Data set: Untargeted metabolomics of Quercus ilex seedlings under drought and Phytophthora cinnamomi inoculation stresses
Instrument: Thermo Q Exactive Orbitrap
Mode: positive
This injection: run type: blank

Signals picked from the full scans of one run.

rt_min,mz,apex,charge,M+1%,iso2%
8.97,359.2399,6.7e6,1,18,3
9.02,116.9857,7.8e7,-,-,-
9.08,84.9595,1.3e7,1,1,-
9.13,304.2994,7.0e6,1,25,3
9.13,235.1690,3.4e6,1,16,-
9.15,116.9857,8.3e7,-,-,-
9.15,84.9595,1.3e7,-,-,-
9.20,116.9857,8.6e7,-,-,-
9.21,134.9962,1.2e7,-,-,-
9.22,84.9595,1.4e7,-,-,-
9.26,116.9857,8.6e7,-,-,-
9.26,267.1562,3.0e6,1,14,-
9.30,116.9857,9.0e7,-,-,-
9.30,134.9962,1.3e7,-,-,-
9.33,84.9595,1.3e7,-,-,-
9.36,162.9914,3.0e6,-,-,-
9.40,116.9857,9.2e7,-,-,-
9.40,84.9595,1.4e7,-,-,-
9.42,149.0229,3.0e6,-,-,-
9.44,116.9857,9.0e7,-,-,-
9.45,134.9962,1.2e7,-,-,-
9.45,102.1275,3.1e6,-,-,-
9.46,313.1431,3.0e7,1,20,2
9.46,351.0988,9.7e6,1,20,8
9.46,335.1251,7.6e7,1,21,2
9.49,116.9857,9.0e7,-,-,-
9.49,84.9595,1.4e7,-,-,-
9.49,281.1720,4.2e6,1,17,-
9.49,613.2763,3.6e6,1,47,10
9.49,310.2005,3.5e6,-,-,-
9.50,324.2162,3.1e6,1,24,-
9.50,121.0282,2.6e6,-,-,-
9.50,301.1406,4.9e8,1,17,2
9.50,279.1588,2.4e8,1,18,2
9.50,149.0231,1.1e8,1,8,1
9.50,579.2920,4.7e7,1,35,7
9.50,205.0857,4.1e7,1,13,-
9.50,163.0387,3.5e7,1,9,-
9.50,181.0492,3.3e7,1,10,1
9.50,317.1144,1.2e7,1,19,8
9.50,363.1108,8.2e6,1,20,-
9.50,347.1960,3.5e6,1,22,-
9.50,79.0752,2.9e6,-,-,-
9.50,395.1372,2.9e6,1,22,-
9.51,338.2318,5.5e6,1,21,-
9.51,369.1278,3.4e6,1,25,-
9.51,310.2347,2.8e6,1,16,-
9.54,116.9857,9.5e7,-,-,-
9.55,228.2682,3.3e6,1,17,-
9.55,84.9595,1.4e7,-,-,-
9.56,258.2788,3.5e6,1,17,-
9.57,116.9857,9.3e7,-,-,-
9.57,149.0230,1.9e7,-,-,-
9.57,383.2033,3.5e6,1,20,-
9.58,162.9914,2.7e6,-,-,-
9.59,200.2006,7.3e6,1,14,-
9.60,222.1824,5.5e6,1,12,-
9.61,116.9857,9.5e7,-,-,-
9.61,84.9595,1.5e7,-,-,-
9.65,116.9857,9.5e7,-,-,-
9.65,84.9595,1.4e7,-,-,-
9.69,332.3306,6.1e6,1,24,-
9.69,84.9595,1.4e7,1,1,-
9.74,295.1877,5.8e7,1,16,2
9.74,273.2056,1.9e7,1,16,1
9.74,290.2321,4.4e6,1,14,-
9.74,311.1613,2.6e6,1,18,-
9.76,162.9914,2.6e6,-,-,-
9.76,224.0558,3.6e6,1,12,10
9.77,116.9857,9.9e7,-,-,-
9.79,309.2032,1.2e7,1,18,-
9.79,199.1690,2.5e6,1,14,-
9.80,116.9857,1.0e8,-,-,-
9.81,84.9595,1.6e7,-,-,-
9.81,313.2344,2.6e6,1,18,-
9.82,125.9860,9.7e6,-,-,-
9.82,315.1561,4.5e6,1,17,-
9.84,84.9595,1.4e7,-,-,-
9.85,116.9857,9.8e7,-,-,-
9.85,84.9595,1.5e7,-,-,-
9.85,269.2083,2.6e6,1,15,-
9.88,425.2138,4.2e6,1,24,-
9.88,162.9914,2.7e6,-,-,-
9.90,162.9911,2.6e6,-,-,-
9.91,84.9595,1.5e7,-,-,-
9.93,284.3308,2.7e6,1,21,-
9.94,162.9913,2.6e6,-,-,-
9.95,84.9595,1.6e7,-,-,-
9.98,116.9857,1.1e8,-,-,-
9.98,162.9912,2.6e6,-,-,-
9.99,591.2707,6.6e6,1,40,9
9.99,397.2918,5.4e6,1,27,-
10.01,84.9595,1.6e7,-,-,-
10.04,116.9857,1.1e8,-,-,-
10.08,402.3571,1.0e7,1,27,4
10.08,116.9857,1.2e8,-,-,-
10.08,84.9595,1.7e7,-,-,-
10.10,360.3621,4.0e7,1,27,3
10.10,116.9857,1.1e8,-,-,-
10.10,162.9912,2.6e6,-,-,-
10.12,321.2395,2.7e6,1,18,-
10.12,84.9595,1.5e7,-,-,-
10.14,116.9857,1.1e8,-,-,-
10.15,134.9962,1.4e7,-,-,-
10.17,84.9595,1.5e7,-,-,-
10.19,323.2552,4.9e6,1,20,-
10.19,283.2628,3.1e6,1,20,-
10.20,116.9857,1.1e8,-,-,-
10.20,84.9595,1.8e7,-,-,-
10.21,250.2137,2.9e6,1,16,-
10.23,90.9765,8.7e6,-,-,-
10.23,162.9912,3.0e6,-,-,-
10.26,125.9860,1.0e7,-,-,-
10.26,297.2396,2.8e6,1,16,-
10.27,116.9857,1.1e8,-,-,-
10.27,341.2657,6.4e6,1,17,-
10.28,385.2917,7.0e6,1,24,-
10.29,116.9857,1.1e8,-,-,-
10.29,84.9595,1.7e7,-,-,-
10.29,429.3179,8.7e6,1,24,3
10.30,473.3441,5.0e6,1,25,-
10.30,312.3620,4.6e6,1,22,-
10.30,468.3887,3.2e6,1,25,-
10.30,517.3703,2.9e6,1,30,-
10.31,512.4150,2.7e6,1,28,-
10.35,116.9857,1.2e8,-,-,-
10.35,84.9595,1.7e7,1,1,-
10.35,333.2395,3.2e6,1,21,-
10.36,313.1770,4.3e6,1,19,-
10.37,325.2345,1.0e7,1,19,-
10.37,270.3151,4.2e6,1,20,-
10.38,84.9595,1.7e7,-,-,-
10.38,134.9962,1.4e7,-,-,-
10.38,253.2134,6.1e6,1,15,-
10.38,367.2813,3.0e6,1,25,-
10.39,87.0803,2.6e7,-,-,-
10.39,430.3884,4.9e6,1,28,-
10.39,374.3023,4.0e6,1,24,-
10.39,376.3180,3.3e6,1,27,-
10.41,297.2396,1.8e7,1,17,2
10.41,315.2526,3.4e6,1,16,-
10.41,275.2577,2.8e6,1,20,-
10.41,388.3934,1.1e8,1,30,4
10.41,84.9595,1.8e7,-,-,-
10.41,337.2344,1.4e7,1,20,-
10.41,335.2550,2.8e6,1,24,-
10.42,341.2657,1.4e7,1,18,2
10.42,385.2917,9.5e6,1,21,-
10.42,429.3178,5.2e6,1,28,-
10.43,473.3440,2.8e6,1,32,-
10.43,125.9860,1.0e7,-,-,-
10.45,84.9595,1.8e7,-,-,-
10.45,357.2031,4.0e6,1,22,-
10.48,125.9860,1.0e7,-,-,-
10.48,311.2552,8.4e6,1,20,-
10.49,116.9857,1.2e8,-,-,-
10.49,84.9595,2.0e7,-,-,-
10.49,355.2813,1.8e7,1,19,3
10.49,394.3520,4.9e6,1,26,-
10.49,351.2500,4.3e6,1,19,-
10.49,350.3259,2.6e6,1,21,-
10.50,87.0803,3.5e7,-,-,-
10.50,399.3074,1.9e7,1,22,3
10.50,443.3335,1.7e7,1,25,4
10.50,438.3781,4.3e6,1,27,-
10.50,339.2501,3.6e6,1,24,-
10.51,487.3597,8.9e6,1,26,5
10.51,482.4043,4.6e6,1,30,-
10.51,531.3859,4.2e6,1,32,-
10.51,526.4305,3.8e6,1,30,-
10.51,277.2134,2.5e6,1,17,-
10.52,84.9595,1.8e7,-,-,-
10.53,116.9857,1.3e8,-,-,-
10.53,84.9595,2.0e7,-,-,-
10.53,615.4222,2.6e6,1,41,-
10.54,337.2709,3.9e8,1,21,2
10.54,297.2786,1.3e8,1,20,2
10.54,353.2446,1.1e7,1,21,9
10.54,399.2411,1.0e7,1,24,-
10.54,315.2889,9.2e6,1,20,-
10.54,383.3261,7.5e6,1,22,-
10.54,651.5522,5.6e6,1,45,11
10.54,405.2581,5.0e6,1,24,-
10.54,265.2522,4.9e6,1,20,-
10.54,332.3154,3.0e6,1,18,-
10.58,339.2500,4.4e6,1,20,-
10.60,305.2446,3.4e6,-,-,-
10.61,116.9857,1.2e8,-,-,-
10.61,87.0804,3.7e7,-,-,-
10.61,84.9595,1.8e7,1,1,-
10.64,134.9962,1.5e7,-,-,-
10.65,278.2450,8.1e6,1,18,-
10.65,256.2630,5.1e6,1,17,-
10.65,84.9595,1.9e7,-,-,-
10.67,116.9857,1.3e8,-,-,-
10.67,125.9860,1.1e7,-,-,-
10.68,84.9594,2.0e7,-,-,-
10.68,325.2707,5.2e6,1,18,-
10.69,369.2968,1.0e7,1,21,-
10.69,413.3229,9.7e6,1,25,3
10.69,457.3490,7.8e6,1,25,-
10.69,353.2655,3.9e6,1,20,-
10.69,501.3751,3.4e6,1,31,-
10.70,90.9765,1.2e7,-,-,-
10.71,116.9857,1.3e8,-,-,-
10.71,87.0803,4.6e7,-,-,-
10.72,304.2606,1.1e7,1,19,-
10.72,282.2787,4.6e6,1,21,-
10.72,356.2787,3.7e6,1,22,-
10.76,353.2658,3.5e7,1,20,2
10.76,125.9860,1.1e7,-,-,-
10.78,116.9857,1.3e8,-,-,-
10.78,84.9595,2.0e7,1,1,-
10.78,90.9765,1.5e7,-,-,-
10.82,84.9595,1.8e7,-,-,-
10.82,125.9860,1.1e7,-,-,-
10.82,325.2707,3.6e6,1,22,-
10.82,379.2811,8.6e6,1,25,-
10.83,369.2968,2.8e6,1,22,-
10.83,87.0803,4.8e7,-,-,-
10.85,116.9857,1.4e8,-,-,-
10.86,367.2812,2.9e6,1,25,-
10.87,84.9595,2.0e7,-,-,-
10.93,116.9857,1.3e8,-,-,-
10.94,134.9962,1.6e7,-,-,-
10.94,125.9860,1.1e7,-,-,-
10.96,647.5687,2.7e7,1,43,9
10.96,625.5867,3.3e6,1,37,-
10.96,87.0803,4.9e7,-,-,-
10.96,327.2201,2.6e6,1,19,-
10.97,90.9765,1.6e7,-,-,-
10.99,116.9857,1.4e8,-,-,-
10.99,84.9595,2.0e7,-,-,-
10.99,125.9860,1.1e7,-,-,-
11.02,125.9860,1.1e7,-,-,-
11.03,116.9857,1.4e8,-,-,-
11.03,429.2393,5.6e6,1,25,-
11.03,149.0229,4.6e6,-,-,-
11.03,413.2657,7.8e7,1,26,4
11.03,391.2835,1.6e7,1,25,-
11.03,450.3568,2.9e6,1,36,-
11.05,393.2968,2.1e7,1,25,3
11.05,371.3148,2.8e6,1,25,-
11.05,87.0803,5.9e7,-,-,-
11.06,84.9595,2.1e7,-,-,-
11.06,125.9860,1.2e7,-,-,-
11.07,134.9962,1.6e7,-,-,-
11.07,381.2967,7.2e6,1,23,-
11.08,87.0803,5.8e7,-,-,-
11.08,125.9860,1.1e7,-,-,-
11.10,116.9857,1.4e8,-,-,-
11.10,481.2832,3.1e6,1,27,-
11.11,494.5649,1.2e7,1,41,8
11.13,87.0803,5.6e7,-,-,-
11.13,84.9594,2.1e7,-,-,-
11.14,125.9860,1.2e7,-,-,-
11.16,116.9857,1.5e8,-,-,-
11.16,679.5472,5.1e6,1,43,11
11.17,87.0803,6.0e7,-,-,-
11.17,84.9595,2.2e7,-,-,-
11.19,125.9860,1.2e7,-,-,-
11.20,134.9962,1.7e7,-,-,-
11.20,116.9857,1.5e8,-,-,-
11.20,90.9764,2.0e7,-,-,-
11.24,522.5963,3.4e7,1,39,7
11.27,116.9857,1.5e8,-,-,-
11.27,87.0803,6.6e7,-,-,-
11.29,441.2967,2.5e7,1,28,4
11.29,125.9860,1.2e7,-,-,-
11.29,419.3147,4.2e6,1,28,-
11.31,116.9857,1.5e8,-,-,-
11.31,84.9595,2.1e7,-,-,-
11.31,360.3230,9.0e6,1,23,-
11.31,338.3411,3.4e6,1,24,-
11.33,125.9860,1.3e7,-,-,-
11.36,87.0803,6.5e7,-,-,-
11.36,455.3122,2.5e6,1,33,-
11.37,550.6275,3.0e7,1,43,9
11.38,116.9857,1.6e8,-,-,-
11.39,125.9860,1.3e7,-,-,-
11.43,87.0803,6.8e7,-,-,-
11.43,84.9595,2.5e7,1,1,-
11.44,116.9857,1.6e8,-,-,-
11.46,134.9962,1.8e7,-,-,-
11.47,116.9856,1.6e8,-,-,-
11.47,84.9595,2.4e7,-,-,-
11.48,125.9860,1.3e7,-,-,-
11.50,116.9857,1.7e8,-,-,-
11.50,84.9595,2.4e7,-,-,-
11.53,469.3279,8.7e6,1,28,5
11.56,90.9764,2.4e7,-,-,-
11.56,134.9962,1.8e7,-,-,-
11.57,116.9857,1.7e8,-,-,-
11.57,87.0803,7.1e7,-,-,-
11.57,84.9595,2.6e7,-,-,-
11.58,125.9860,1.2e7,-,-,-
11.59,116.9857,1.7e8,-,-,-
11.60,134.9962,1.8e7,-,-,-
11.63,125.9860,1.3e7,-,-,-
11.67,125.9860,1.3e7,-,-,-
11.67,116.9857,1.8e8,-,-,-
11.71,134.9962,1.9e7,-,-,-
11.72,87.0803,6.5e7,-,-,-
11.72,116.9857,1.8e8,-,-,-
11.73,84.9595,2.8e7,-,-,-
11.76,84.9595,2.5e7,1,2,-
11.77,84.9595,2.6e7,1,1,-
11.77,631.5738,7.9e6,1,43,11
11.80,125.9860,1.3e7,-,-,-
11.83,116.9857,1.8e8,-,-,-
11.85,134.9962,1.8e7,-,-,-
11.85,125.9860,1.4e7,-,-,-
11.87,87.0803,6.9e7,-,-,-
11.87,90.9765,2.6e7,-,-,-
11.87,125.9860,1.4e7,-,-,-
11.88,134.9962,1.9e7,-,-,-
11.91,87.0803,7.0e7,-,-,-
11.91,134.9962,1.9e7,-,-,-
11.91,125.9860,1.3e7,-,-,-
11.92,116.9857,1.8e8,-,-,-
11.92,84.9595,2.9e7,-,-,-
11.92,87.0803,6.9e7,-,-,-
11.94,116.9857,1.8e8,-,-,-
11.96,134.9962,1.8e7,-,-,-
11.98,116.9857,1.8e8,-,-,-
11.98,87.0803,6.4e7,-,-,-
11.98,84.9595,2.7e7,-,-,-
11.98,125.9860,1.3e7,-,-,-
11.99,961.8024,4.1e6,1,68,24
12.01,116.9857,1.8e8,-,-,-
12.01,87.0803,6.1e7,-,-,-
12.01,569.3802,5.6e6,1,34,-
12.03,513.3696,8.6e6,1,37,-
12.04,497.3957,3.9e7,1,32,6
12.04,125.9860,1.4e7,-,-,-
12.04,685.4346,8.1e6,1,44,12
12.04,492.4403,4.6e6,1,39,-
12.04,722.5262,2.8e6,1,47,-
12.04,663.4524,2.6e6,1,51,-
12.05,116.9857,1.8e8,-,-,-
12.05,87.0803,6.9e7,-,-,-
12.07,929.8239,2.5e6,1,63,23
12.08,87.0803,7.0e7,-,-,-
12.08,84.9595,2.9e7,-,-,-
12.08,125.9860,1.4e7,-,-,-
12.09,134.9962,1.9e7,-,-,-
12.12,90.9765,2.8e7,-,-,-
12.14,116.9857,1.9e8,-,-,-
12.14,84.9595,2.9e7,-,-,-
12.14,134.9962,1.9e7,-,-,-
12.16,125.9860,1.4e7,-,-,-
12.17,84.9595,2.8e7,-,-,-
12.17,87.0803,6.9e7,-,-,-
12.22,185.0417,3.0e6,-,-,-
12.24,125.9860,1.4e7,-,-,-
12.27,87.0803,6.4e7,-,-,-
12.27,116.9857,1.9e8,-,-,-
12.27,125.9860,1.4e7,-,-,-
12.28,90.9765,2.8e7,-,-,-
12.29,134.9962,2.0e7,-,-,-
12.30,116.9857,1.9e8,-,-,-
12.31,87.0803,6.8e7,-,-,-
12.32,84.9595,3.0e7,1,1,-
12.32,125.9860,1.4e7,-,-,-
12.34,84.9595,2.7e7,-,-,-
12.35,134.9962,1.9e7,-,-,-
12.35,87.0804,6.2e7,-,-,-
12.37,134.9962,1.9e7,-,-,-
12.37,125.9860,1.4e7,-,-,-
12.38,90.9764,2.7e7,-,-,-
12.39,116.9857,1.8e8,-,-,-
12.40,125.9860,1.4e7,-,-,-
12.41,84.9595,3.0e7,-,-,-
12.46,125.9860,1.4e7,-,-,-
12.47,116.9857,1.9e8,-,-,-
12.47,87.0803,6.9e7,-,-,-
12.47,84.9595,3.0e7,-,-,-
12.47,134.9962,2.0e7,-,-,-
12.47,102.1275,9.7e6,-,-,-
12.49,90.9765,2.9e7,-,-,-
12.50,87.0803,6.7e7,-,-,-
12.50,122.0962,3.8e6,-,-,-
12.51,87.0803,6.6e7,-,-,-
12.52,125.9860,1.4e7,-,-,-
12.52,215.0522,2.7e6,-,-,-
12.57,87.0803,6.2e7,-,-,-
12.57,84.9595,3.0e7,-,-,-
12.57,133.0023,3.1e6,-,-,-
12.57,125.9860,1.4e7,-,-,-
12.58,116.9857,1.9e8,-,-,-
12.59,125.9860,1.4e7,-,-,-
12.59,163.0127,2.5e6,-,-,-
12.59,134.9962,2.0e7,-,-,-
12.60,116.9857,2.0e8,-,-,-
12.60,84.9595,2.9e7,-,-,-
12.60,87.0803,6.2e7,-,-,-
12.61,356.9087,3.4e6,-,-,-
12.62,74.0963,1.7e7,-,-,-
12.64,553.4583,7.8e7,1,40,8
12.64,569.4321,2.1e7,1,42,8
